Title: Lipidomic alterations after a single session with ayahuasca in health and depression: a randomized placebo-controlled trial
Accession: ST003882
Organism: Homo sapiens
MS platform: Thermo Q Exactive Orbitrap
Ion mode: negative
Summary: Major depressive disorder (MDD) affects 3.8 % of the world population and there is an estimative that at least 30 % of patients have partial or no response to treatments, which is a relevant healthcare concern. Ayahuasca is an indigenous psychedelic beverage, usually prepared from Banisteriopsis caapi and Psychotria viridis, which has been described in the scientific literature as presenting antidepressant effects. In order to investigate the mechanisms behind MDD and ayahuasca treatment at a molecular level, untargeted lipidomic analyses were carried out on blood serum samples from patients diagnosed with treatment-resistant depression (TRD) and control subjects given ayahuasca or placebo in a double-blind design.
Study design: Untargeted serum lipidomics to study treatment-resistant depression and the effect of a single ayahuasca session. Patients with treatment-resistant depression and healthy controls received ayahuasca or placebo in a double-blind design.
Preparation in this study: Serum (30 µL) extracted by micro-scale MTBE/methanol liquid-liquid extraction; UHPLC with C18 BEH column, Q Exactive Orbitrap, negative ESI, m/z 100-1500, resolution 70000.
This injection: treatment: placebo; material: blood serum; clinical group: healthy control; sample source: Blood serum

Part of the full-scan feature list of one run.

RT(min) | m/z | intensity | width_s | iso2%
6.74 | 141.0921 | 1.0e5 | 46 | -
6.74 | 142.9098 | 8.9e4 | 53 | -
6.74 | 412.8740 | 7.7e4 | 11 | -
6.75 | 469.8855 | 1.3e5 | 48 | -
6.75 | 378.9851 | 7.6e4 | 30 | -
6.76 | 146.9601 | 1.1e5 | 8 | -
6.76 | 372.8657 | 8.8e4 | 49 | -
6.76 | 572.8054 | 7.8e4 | 18 | -
6.77 | 442.8667 | 9.5e4 | 62 | -
6.77 | 457.9984 | 9.3e4 | 44 | -
6.77 | 259.1554 | 8.3e4 | 58 | -
6.77 | 255.9606 | 7.8e4 | 63 | -
6.79 | 336.8938 | 8.9e4 | 47 | -
6.81 | 122.0249 | 7.9e4 | 11 | -
6.82 | 216.9203 | 1.1e5 | 4 | -
6.85 | 141.0116 | 2.5e5 | 21 | -
6.86 | 217.0883 | 1.3e5 | 55 | -
6.86 | 327.1811 | 8.9e4 | 13 | -
6.87 | 173.0455 | 8.6e4 | 24 | -
6.87 | 490.8731 | 8.4e4 | 24 | -
6.87 | 145.0870 | 7.8e4 | 8 | -
6.87 | 253.1446 | 7.8e4 | 10 | -
6.88 | 147.9630 | 1.5e5 | 111 | -
6.88 | 276.9314 | 9.0e4 | 102 | -
6.90 | 140.9733 | 1.2e5 | 19 | -
6.90 | 391.3059 | 8.0e4 | 11 | -
6.91 | 465.3422 | 1.6e5 | 19 | -
6.91 | 190.8947 | 1.1e5 | 79 | -
6.91 | 245.1031 | 8.0e4 | 18 | -
6.92 | 113.0609 | 9.0e4 | 80 | -
6.92 | 155.1077 | 8.5e4 | 12 | -
6.96 | 512.8385 | 9.9e4 | 8 | -
6.96 | 469.3119 | 9.5e4 | 14 | -
6.96 | 333.1555 | 7.9e4 | 4 | -
6.96 | 127.0765 | 7.6e4 | 5 | -
6.97 | 369.3011 | 7.9e4 | 51 | -
6.97 | 407.2820 | 7.6e4 | 7 | -
7.00 | 712.3358 | 1.0e5 | 13 | -
7.01 | 636.3496 | 4.3e5 | 13 | -
7.02 | 540.3300 | 2.5e5 | 11 | -
7.02 | 557.4575 | 9.6e4 | 13 | -
7.02 | 255.1240 | 8.6e4 | 27 | -
7.02 | 344.9990 | 8.0e4 | 35 | -
7.03 | 381.3376 | 8.5e4 | 24 | -
7.03 | 111.0200 | 8.5e4 | 36 | -
7.03 | 569.2229 | 8.2e4 | 16 | -
7.03 | 131.0615 | 7.9e4 | 9 | -
7.03 | 508.3573 | 7.6e4 | 9 | -
7.04 | 141.0117 | 2.6e5 | 19 | -
7.04 | 480.3100 | 1.6e5 | 8 | -
7.04 | 229.0448 | 7.7e4 | 66 | -
7.06 | 530.3018 | 1.2e5 | 12 | -
7.06 | 356.9772 | 7.8e4 | 35 | -
7.07 | 522.2393 | 8.1e4 | 16 | -
7.07 | 213.1135 | 7.8e4 | 24 | -
7.08 | 431.2286 | 8.2e4 | 93 | -
7.08 | 269.0133 | 7.9e4 | 34 | -
7.09 | 216.9200 | 1.2e5 | 4 | -
7.09 | 141.0629 | 9.1e4 | 5 | -
7.09 | 139.0071 | 8.2e4 | 13 | -
7.11 | 117.0558 | 8.6e4 | 33 | -
7.11 | 239.0959 | 8.0e4 | 14 | -
7.12 | 403.3066 | 2.0e5 | 9 | -
7.12 | 146.9716 | 1.0e5 | 18 | -
7.12 | 224.0233 | 8.1e4 | 58 | -
7.14 | 141.0113 | 2.5e5 | 9 | -
7.14 | 285.2074 | 8.6e4 | 91 | -
7.14 | 230.0281 | 8.1e4 | 4 | -
7.14 | 231.0874 | 7.9e4 | 38 | -
7.14 | 345.1556 | 7.6e4 | 10 | -
7.16 | 172.1061 | 1.1e5 | 8 | -
7.16 | 352.9488 | 7.7e4 | 51 | -
7.16 | 223.7983 | 7.6e4 | 11 | -
7.17 | 145.0870 | 9.2e4 | 45 | -
7.19 | 351.2211 | 8.7e4 | 6 | -
7.23 | 141.0115 | 2.7e5 | 16 | -
7.23 | 842.5914 | 1.2e5 | 18 | -
7.23 | 140.9735 | 1.1e5 | 7 | -
7.23 | 597.2176 | 1.0e5 | 33 | -
7.23 | 187.1340 | 9.9e4 | 93 | -
7.24 | 146.9718 | 1.0e5 | 8 | -
7.24 | 141.0627 | 9.7e4 | 6 | -
7.25 | 662.3651 | 9.3e4 | 9 | -
7.25 | 331.1764 | 8.5e4 | 41 | -
7.25 | 566.3464 | 7.7e4 | 9 | -
7.27 | 130.9922 | 1.5e5 | 113 | -
7.27 | 155.1078 | 8.6e4 | 9 | -
7.27 | 176.9810 | 7.6e4 | 30 | -
7.30 | 146.9721 | 1.1e5 | 6 | -
7.34 | 256.9195 | 1.3e5 | 120 | -
7.34 | 624.2364 | 1.2e5 | 55 | -
7.34 | 186.1136 | 8.0e4 | 34 | -
7.35 | 141.0114 | 2.7e5 | 17 | -
7.38 | 202.0293 | 2.1e5 | 7 | -
7.38 | 476.9849 | 8.0e4 | 10 | -
7.38 | 389.1820 | 7.9e4 | 15 | -
7.39 | 243.1602 | 1.1e5 | 36 | -
7.39 | 117.0558 | 8.5e4 | 13 | -
7.40 | 131.0714 | 1.4e5 | 42 | -
7.40 | 375.1663 | 1.1e5 | 21 | -
7.40 | 216.9162 | 1.0e5 | 27 | -
7.40 | 111.0201 | 1.0e5 | 27 | -
7.40 | 131.0615 | 9.6e4 | 6 | -
7.41 | 465.2730 | 1.5e5 | 69 | -
7.41 | 351.2211 | 9.3e4 | 7 | -
7.41 | 255.1239 | 8.8e4 | 38 | -
7.41 | 327.2545 | 7.9e4 | 9 | -
7.43 | 149.0094 | 8.1e4 | 13 | -
7.44 | 125.9001 | 1.2e5 | 24 | -
7.44 | 673.4318 | 1.2e5 | 7 | -
7.44 | 171.0201 | 1.2e5 | 41 | -
7.44 | 217.0878 | 1.1e5 | 52 | -
7.44 | 126.9872 | 1.1e5 | 9 | -
7.44 | 431.0289 | 1.0e5 | 6 | -
7.44 | 436.8584 | 1.0e5 | 4 | -
7.44 | 275.0264 | 9.2e4 | 12 | -
7.44 | 430.9915 | 8.9e4 | 4 | -
7.45 | 417.5494 | 2.7e5 | 7 | -
7.45 | 417.1010 | 2.2e5 | 6 | -
7.45 | 613.5418 | 1.1e5 | 4 | -
7.45 | 283.1916 | 8.0e4 | 32 | -
7.45 | 314.9158 | 7.7e4 | 59 | -
7.46 | 280.9741 | 3.5e5 | 19 | -
7.46 | 417.0890 | 2.6e5 | 5 | -
7.46 | 104.3319 | 2.1e5 | 7 | -
7.46 | 641.5731 | 1.7e5 | 4 | -
7.46 | 287.0446 | 9.8e4 | 14 | -
7.46 | 169.0171 | 9.4e4 | 11 | -
7.46 | 459.2606 | 9.2e4 | 8 | -
7.46 | 229.1080 | 7.6e4 | 16 | -
7.48 | 400.3067 | 2.0e5 | 7 | -
7.48 | 203.0298 | 1.4e5 | 10 | -
7.48 | 510.3285 | 1.3e5 | 12 | -
7.48 | 497.3153 | 1.2e5 | 9 | -
7.48 | 434.9323 | 1.2e5 | 24 | -
7.48 | 234.9758 | 9.5e4 | 18 | -
7.48 | 113.0245 | 7.9e4 | 35 | -
7.49 | 591.2800 | 4.4e5 | 7 | 55
7.49 | 132.8679 | 3.2e5 | 229 | -
7.49 | 513.3029 | 2.9e5 | 7 | -
7.49 | 445.2577 | 2.4e5 | 9 | -
7.49 | 531.2842 | 1.8e5 | 8 | -
7.49 | 137.0246 | 1.2e5 | 13 | -
7.49 | 483.3104 | 1.1e5 | 6 | -
7.49 | 183.0047 | 9.9e4 | 34 | -
7.49 | 246.9942 | 8.9e4 | 22 | -
7.49 | 396.9829 | 8.7e4 | 33 | -
7.49 | 669.2957 | 7.9e4 | 6 | -
7.49 | 194.9280 | 7.8e4 | 18 | -
7.49 | 298.1565 | 7.8e4 | 10 | -
7.49 | 508.3566 | 7.7e4 | 21 | -
7.49 | 178.9633 | 7.6e4 | 17 | -
7.50 | 618.2990 | 4.5e5 | 10 | 23
7.50 | 490.2500 | 2.8e5 | 10 | -
7.50 | 282.9714 | 1.7e5 | 9 | -
7.50 | 203.9827 | 1.1e5 | 25 | -
7.50 | 209.0044 | 9.9e4 | 39 | -
7.50 | 336.9519 | 9.3e4 | 22 | -
7.50 | 365.0316 | 8.3e4 | 19 | -
7.51 | 224.9929 | 1.0e5 | 17 | -
7.51 | 259.1553 | 1.0e5 | 34 | -
7.51 | 217.1082 | 9.4e4 | 50 | -
7.51 | 257.2396 | 9.3e4 | 42 | -
7.51 | 163.0764 | 8.9e4 | 5 | -
7.51 | 515.3004 | 8.2e4 | 9 | -
7.51 | 301.1295 | 8.1e4 | 10 | -
7.51 | 153.0922 | 7.8e4 | 9 | -
7.53 | 241.1810 | 1.1e5 | 15 | -
7.53 | 213.0156 | 9.3e4 | 13 | -
7.53 | 142.0121 | 8.7e4 | 90 | -
7.54 | 149.0607 | 8.6e4 | 15 | -
7.54 | 140.9736 | 8.5e4 | 9 | -
7.55 | 224.0233 | 9.7e4 | 23 | -
7.55 | 217.0170 | 9.6e4 | 16 | -
7.55 | 175.0975 | 8.6e4 | 27 | -
7.57 | 209.9690 | 3.2e5 | 39 | -
7.57 | 141.0114 | 2.4e5 | 44 | -
7.57 | 430.8355 | 1.0e5 | 58 | -
7.57 | 140.9129 | 1.0e5 | 13 | -
7.57 | 357.1921 | 8.2e4 | 85 | -
7.59 | 391.9083 | 4.0e5 | 25 | -
7.59 | 197.9632 | 1.1e5 | 36 | -
7.61 | 216.9889 | 9.2e4 | 16 | -
7.61 | 433.9556 | 8.7e4 | 16 | -
7.61 | 223.7983 | 8.3e4 | 10 | -
7.62 | 147.9630 | 1.2e5 | 33 | -
7.62 | 237.9506 | 8.8e4 | 16 | -
7.62 | 389.0767 | 8.1e4 | 6 | -
7.64 | 215.1652 | 1.0e5 | 4 | -
7.65 | 336.8938 | 9.4e4 | 21 | -
7.66 | 408.8699 | 8.2e4 | 16 | -
7.67 | 373.8977 | 1.4e5 | 28 | -
7.67 | 348.8757 | 1.4e5 | 25 | -
7.67 | 117.0558 | 8.1e4 | 4 | -
7.70 | 148.9701 | 1.8e5 | 48 | -
7.71 | 236.9531 | 1.1e5 | 31 | -
7.71 | 332.8840 | 9.8e4 | 10 | -
7.72 | 328.9590 | 2.9e5 | 37 | -
7.72 | 385.9706 | 1.1e5 | 30 | -
7.72 | 146.9719 | 9.6e4 | 9 | -
7.72 | 139.0230 | 8.7e4 | 19 | -
7.72 | 259.1189 | 8.1e4 | 28 | -
7.74 | 295.9204 | 1.6e5 | 13 | -
7.74 | 169.0171 | 8.3e4 | 15 | -
7.74 | 403.1974 | 8.1e4 | 13 | -
7.75 | 355.9779 | 2.9e5 | 33 | -
7.75 | 278.0008 | 2.8e5 | 30 | -
7.75 | 356.9768 | 7.6e4 | 23 | -
7.77 | 188.8976 | 1.4e5 | 19 | -
7.77 | 141.0921 | 9.8e4 | 30 | -
7.77 | 469.8852 | 9.6e4 | 20 | -
7.77 | 381.0332 | 7.6e4 | 7 | -
7.78 | 805.4407 | 1.3e5 | 5 | -
7.78 | 625.2377 | 9.2e4 | 7 | -
7.78 | 290.9061 | 7.9e4 | 7 | -
7.78 | 654.8091 | 7.6e4 | 5 | -
7.80 | 127.0765 | 7.7e4 | 13 | -
7.81 | 361.1871 | 7.7e4 | 10 | -
7.83 | 352.9489 | 8.9e4 | 25 | -
7.83 | 365.8888 | 7.9e4 | 30 | -
7.83 | 393.1714 | 7.7e4 | 11 | -
7.85 | 330.9562 | 1.3e5 | 50 | -
7.85 | 123.0564 | 8.2e4 | 5 | -
7.85 | 192.1395 | 7.9e4 | 18 | -
7.85 | 341.1965 | 7.6e4 | 19 | -
7.86 | 312.8991 | 1.9e5 | 36 | -
7.86 | 241.1446 | 1.0e5 | 44 | -
7.86 | 129.0194 | 8.9e4 | 42 | -
7.86 | 146.9718 | 8.8e4 | 6 | -
7.86 | 257.2395 | 8.7e4 | 10 | -
7.86 | 246.9941 | 8.5e4 | 9 | -
7.86 | 149.0095 | 8.3e4 | 24 | -
7.87 | 130.9922 | 1.3e5 | 28 | -
7.87 | 375.8944 | 1.2e5 | 81 | -
7.87 | 434.9325 | 1.0e5 | 13 | -
7.87 | 372.8656 | 9.0e4 | 16 | -
7.87 | 237.9507 | 8.6e4 | 8 | -
7.87 | 377.0037 | 8.5e4 | 9 | -
7.90 | 580.3629 | 1.5e5 | 17 | -
7.90 | 216.9890 | 9.1e4 | 7 | -
7.90 | 572.8050 | 8.6e4 | 22 | -
7.91 | 248.0801 | 1.5e5 | 22 | -
7.91 | 470.2605 | 8.4e4 | 27 | -
7.92 | 512.8385 | 1.1e5 | 35 | -
7.92 | 125.0431 | 1.0e5 | 27 | -
7.92 | 411.3482 | 8.7e4 | 11 | -
7.92 | 396.8768 | 8.4e4 | 9 | -
7.92 | 275.0264 | 8.2e4 | 27 | -
7.92 | 396.1463 | 7.9e4 | 16 | -
7.93 | 140.9733 | 1.1e5 | 21 | -
7.93 | 371.8685 | 1.1e5 | 33 | -
7.93 | 217.1081 | 7.9e4 | 17 | -
7.93 | 568.2267 | 7.6e4 | 4 | -
7.95 | 216.0045 | 1.2e5 | 42 | -
7.95 | 329.1607 | 1.1e5 | 24 | -
7.95 | 241.1808 | 9.5e4 | 6 | -
7.95 | 408.8696 | 8.9e4 | 12 | -
7.95 | 298.1566 | 8.1e4 | 21 | -
7.96 | 397.3321 | 9.9e4 | 14 | -
7.96 | 465.0474 | 9.6e4 | 7 | -
7.96 | 490.8727 | 8.7e4 | 9 | -
7.97 | 393.9048 | 9.9e4 | 27 | -
7.97 | 257.1032 | 9.6e4 | 23 | -
7.98 | 522.2388 | 2.2e5 | 46 | -
7.99 | 229.0449 | 9.9e4 | 19 | -
7.99 | 186.1136 | 9.8e4 | 19 | -
7.99 | 173.0455 | 9.5e4 | 41 | -
7.99 | 229.1081 | 8.7e4 | 39 | -
8.01 | 387.2028 | 1.1e5 | 42 | -
8.01 | 259.1189 | 1.1e5 | 10 | -
8.01 | 463.2929 | 9.2e4 | 4 | -
8.01 | 255.1241 | 7.9e4 | 7 | -
8.02 | 548.2581 | 3.0e5 | 36 | -
8.02 | 149.0094 | 9.7e4 | 4 | -
8.02 | 816.5771 | 9.3e4 | 9 | -
8.02 | 178.1238 | 8.2e4 | 16 | -
8.03 | 285.2076 | 1.2e5 | 16 | -
8.03 | 569.2232 | 1.1e5 | 23 | -
8.03 | 563.2771 | 1.0e5 | 4 | -
8.03 | 298.2471 | 1.0e5 | 8 | -
8.03 | 545.2841 | 9.2e4 | 11 | -
8.04 | 763.5883 | 4.1e5 | 33 | -
8.04 | 213.1134 | 9.0e4 | 13 | -
8.04 | 283.1552 | 8.1e4 | 3 | -
8.06 | 465.5769 | 1.9e5 | 11 | -
8.06 | 625.2375 | 1.4e5 | 8 | -
8.06 | 141.0621 | 1.3e5 | 22 | -
8.06 | 113.0609 | 1.2e5 | 33 | -
8.06 | 332.8841 | 9.7e4 | 12 | -
8.06 | 403.1970 | 8.0e4 | 6 | -
8.06 | 142.0121 | 7.7e4 | 8 | -
8.06 | 225.1497 | 7.7e4 | 10 | -
8.07 | 465.3356 | 3.8e5 | 13 | -
8.07 | 375.2030 | 1.2e5 | 24 | -
8.07 | 418.9137 | 1.1e5 | 27 | -
8.07 | 403.3076 | 8.7e4 | 7 | -
8.07 | 165.0408 | 8.5e4 | 19 | -
8.07 | 471.2627 | 7.6e4 | 22 | -
8.08 | 217.0138 | 1.9e5 | 13 | -
8.08 | 453.2987 | 1.4e5 | 12 | -
8.08 | 313.2387 | 1.1e5 | 13 | -
8.08 | 378.0587 | 1.0e5 | 13 | -
8.08 | 203.0296 | 9.2e4 | 7 | -
8.08 | 127.0765 | 9.1e4 | 9 | -
8.08 | 317.1969 | 9.0e4 | 17 | -
8.09 | 685.6004 | 1.3e5 | 13 | -
8.09 | 445.2432 | 8.8e4 | 18 | -
8.09 | 358.9455 | 8.0e4 | 4 | -
8.11 | 141.0921 | 1.2e5 | 8 | -
8.11 | 778.5888 | 1.1e5 | 3 | -
8.11 | 283.1917 | 1.1e5 | 34 | -
8.11 | 227.1289 | 1.1e5 | 11 | -
8.11 | 145.0870 | 8.4e4 | 16 | -
8.11 | 568.3618 | 7.8e4 | 6 | -
8.12 | 276.9431 | 1.4e5 | 36 | -
8.12 | 141.0243 | 1.2e5 | 159 | -
8.12 | 848.6287 | 1.1e5 | 4 | -
8.12 | 159.1027 | 1.1e5 | 10 | -
8.12 | 305.1606 | 1.0e5 | 9 | -
8.12 | 251.1484 | 8.2e4 | 16 | -
8.13 | 465.2631 | 2.9e5 | 10 | -
8.13 | 449.0989 | 1.2e5 | 16 | -
8.13 | 301.0777 | 1.2e5 | 24 | -
8.13 | 122.0329 | 1.2e5 | 62 | -
8.13 | 139.0764 | 9.0e4 | 4 | -
8.13 | 147.9631 | 8.9e4 | 6 | -
8.13 | 568.2264 | 8.3e4 | 5 | -
8.14 | 843.5882 | 3.3e5 | 24 | -
8.14 | 468.2469 | 2.6e5 | 14 | -
8.14 | 401.2187 | 1.7e5 | 24 | -
8.14 | 747.5664 | 1.6e5 | 23 | -
8.14 | 354.0144 | 1.6e5 | 11 | -
8.14 | 275.0264 | 1.3e5 | 8 | -
8.14 | 597.2562 | 1.1e5 | 12 | -
8.14 | 496.8898 | 1.1e5 | 5 | -
8.14 | 155.1077 | 1.1e5 | 22 | -
8.14 | 387.2034 | 9.7e4 | 5 | -
8.14 | 126.9872 | 9.0e4 | 7 | -
8.14 | 440.2505 | 8.3e4 | 7 | -
8.15 | 141.0113 | 2.7e5 | 16 | -
8.15 | 495.4424 | 1.2e5 | 4 | -
8.15 | 301.1657 | 1.2e5 | 29 | -
8.15 | 112.9825 | 9.9e4 | 7 | -
8.17 | 253.2175 | 2.6e5 | 70 | -
8.17 | 126.9050 | 1.5e5 | 42 | -
8.17 | 302.9991 | 1.4e5 | 12 | -
8.17 | 200.1738 | 1.3e5 | 30 | -
8.17 | 417.3401 | 1.2e5 | 18 | -
8.17 | 243.1602 | 1.2e5 | 21 | -
8.17 | 397.3318 | 9.0e4 | 4 | -
8.18 | 125.0971 | 1.7e5 | 13 | -
8.18 | 660.5539 | 1.6e5 | 16 | -
8.18 | 466.4339 | 1.4e5 | 6 | -
8.18 | 239.1291 | 1.3e5 | 10 | -
8.18 | 525.3098 | 1.3e5 | 9 | -
8.18 | 259.1555 | 1.2e5 | 10 | -
8.18 | 183.0048 | 1.1e5 | 17 | -
8.19 | 407.2653 | 2.6e5 | 12 | -
8.19 | 465.5818 | 2.5e5 | 8 | -
8.19 | 731.4787 | 1.4e5 | 9 | -
8.19 | 438.2778 | 1.3e5 | 12 | -
8.19 | 285.1347 | 1.0e5 | 4 | -
8.19 | 275.1504 | 8.9e4 | 5 | -
8.19 | 602.3104 | 8.5e4 | 7 | -
8.20 | 842.5912 | 3.2e5 | 24 | -
8.20 | 857.5192 | 2.9e5 | 6 | -
8.20 | 487.2094 | 1.7e5 | 11 | -
8.20 | 387.2758 | 1.5e5 | 6 | -
8.20 | 337.3115 | 1.4e5 | 6 | -
8.20 | 140.9733 | 1.3e5 | 13 | -
8.20 | 229.0450 | 1.1e5 | 13 | -
8.20 | 182.9887 | 9.0e4 | 27 | -
8.22 | 465.2443 | 1.5e5 | 4 | -
8.22 | 130.9921 | 1.1e5 | 12 | -
8.22 | 517.2799 | 1.1e5 | 7 | -
8.23 | 465.5736 | 3.2e5 | 7 | -
8.23 | 567.2247 | 2.9e5 | 32 | -
8.23 | 445.2660 | 2.0e5 | 8 | -
8.23 | 312.8992 | 1.7e5 | 4 | -
8.23 | 351.2208 | 1.6e5 | 38 | -
8.23 | 157.0506 | 1.1e5 | 53 | -
8.23 | 539.4671 | 1.1e5 | 8 | -
8.24 | 624.2358 | 2.2e5 | 7 | -
8.24 | 141.0533 | 1.3e5 | 15 | -
8.24 | 178.0954 | 1.3e5 | 21 | -
8.24 | 329.1607 | 1.3e5 | 18 | -
8.24 | 360.9772 | 1.3e5 | 18 | -
8.24 | 599.2154 | 1.2e5 | 21 | -
8.24 | 341.2700 | 1.0e5 | 15 | -
8.24 | 415.2333 | 9.1e4 | 13 | -
8.25 | 465.4308 | 3.8e5 | 28 | -
8.25 | 327.1807 | 1.4e5 | 24 | -
8.25 | 415.1980 | 1.2e5 | 7 | -
8.25 | 341.1964 | 1.2e5 | 11 | -
8.25 | 408.2866 | 1.0e5 | 9 | -
8.27 | 183.1026 | 3.4e5 | 9 | -
8.27 | 141.0113 | 3.0e5 | 11 | -
8.27 | 833.5192 | 3.0e5 | 4 | -
8.27 | 532.2871 | 1.9e5 | 9 | -
8.27 | 117.0724 | 8.4e4 | 11 | -
